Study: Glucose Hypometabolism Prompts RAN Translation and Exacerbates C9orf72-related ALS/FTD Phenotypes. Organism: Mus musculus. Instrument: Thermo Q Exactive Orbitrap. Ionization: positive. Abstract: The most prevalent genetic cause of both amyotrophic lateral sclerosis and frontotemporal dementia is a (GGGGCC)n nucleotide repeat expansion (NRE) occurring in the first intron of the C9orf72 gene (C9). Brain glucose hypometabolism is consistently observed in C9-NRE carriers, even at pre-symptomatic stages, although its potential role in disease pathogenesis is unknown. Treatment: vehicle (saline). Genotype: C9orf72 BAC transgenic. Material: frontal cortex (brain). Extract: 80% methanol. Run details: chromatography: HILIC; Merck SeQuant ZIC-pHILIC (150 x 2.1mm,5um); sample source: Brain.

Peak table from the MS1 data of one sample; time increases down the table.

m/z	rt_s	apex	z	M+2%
231.026	747	4.4e5	1	-
433.886	747	2.8e5	-	-
336.893	747	2.3e5	-	-
140.010	747	1.8e5	-	-
353.920	747	1.1e5	-	-
116.010	747	1.1e5	-	-
196.961	747	9.7e4	-	-
256.927	747	8.6e4	-	-
98.984	747	7.9e4	-	-
127.039	747	4.7e4	-	-
507.917	747	4.7e4	-	-
409.940	747	4.4e4	-	-
195.005	747	4.4e4	-	-
294.937	747	3.9e4	-	-
392.914	747	3.9e4	-	-
213.987	747	3.6e4	-	-
531.863	747	3.3e4	-	-
430.860	747	3.1e4	-	-
573.819	747	3.1e4	-	-
414.895	747	3.0e4	-	-
108.068	747	2.9e4	-	-
645.130	747	2.9e4	-	-
605.893	747	2.4e4	-	-
253.008	749	2.4e5	-	-
254.042	749	1.7e5	-	-
487.115	749	1.7e5	1	-
292.078	749	9.7e4	-	-
400.900	749	8.1e4	-	-
262.139	749	6.6e4	-	-
450.925	749	5.2e4	-	-
103.955	749	2.8e4	-	-
379.935	749	2.6e4	-	-
557.859	749	2.5e4	-	-
97.028	750	2.3e5	-	-
112.050	750	1.6e5	-	-
270.063	750	3.0e4	-	-
218.942	750	2.7e4	-	-
127.058	750	2.6e4	-	-
370.958	750	2.5e4	-	-
304.078	751	4.5e4	-	-
301.151	751	2.6e4	-	-
202.107	752	3.5e4	-	-
290.145	752	2.9e4	-	-
438.841	754	2.0e5	-	-
300.084	754	6.3e4	-	-
477.912	754	3.5e4	-	-
540.832	754	3.3e4	-	-
260.052	755	7.6e4	-	-
145.049	755	4.3e4	-	-
322.089	755	2.9e4	-	-
191.066	756	1.6e5	-	-
278.063	756	1.6e5	-	-
460.823	756	3.5e4	-	-
291.129	758	4.0e5	1	-
243.026	758	3.3e5	1	-
146.027	758	1.3e5	-	-
263.052	758	4.9e4	-	-
233.914	758	4.0e4	-	-
218.065	758	2.7e4	-	-
432.367	758	2.5e4	-	-
109.028	759	5.4e4	-	-
283.018	760	9.9e4	-	-
207.005	760	3.8e4	-	-
416.872	760	3.7e4	-	-
225.015	760	2.7e4	-	-
562.153	761	1.6e5	1	-
369.249	761	9.8e4	-	-
286.068	761	6.9e4	-	-
240.924	761	5.1e4	-	-
212.105	761	4.8e4	-	-
194.028	761	4.0e4	-	-
235.912	761	3.3e4	-	-
446.105	761	3.2e4	-	-
276.107	761	3.1e4	-	-
132.082	761	2.5e4	-	-
86.060	763	3.7e5	-	-
185.128	763	4.9e4	-	-
617.947	763	3.3e4	-	-
140.034	763	2.5e4	-	-
358.875	764	7.2e4	-	-
261.036	765	2.1e5	-	-
206.066	765	1.1e5	-	-
484.115	765	6.4e4	-	-
323.090	765	4.4e4	-	-
273.147	765	3.8e4	-	-
148.073	767	2.4e4	-	-
404.094	768	3.6e4	-	-
408.221	769	3.1e4	-	-
219.005	770	3.0e5	-	-
237.015	770	2.0e5	-	-
308.074	770	1.6e5	-	-
243.073	770	1.5e5	-	-
290.063	770	9.6e4	-	-
618.198	770	2.4e4	-	-
313.028	772	1.5e5	-	-
291.047	772	1.3e5	-	-
357.248	772	1.2e5	-	-
375.223	772	5.3e4	-	-
140.994	772	3.4e4	-	-
163.139	772	3.3e4	-	-
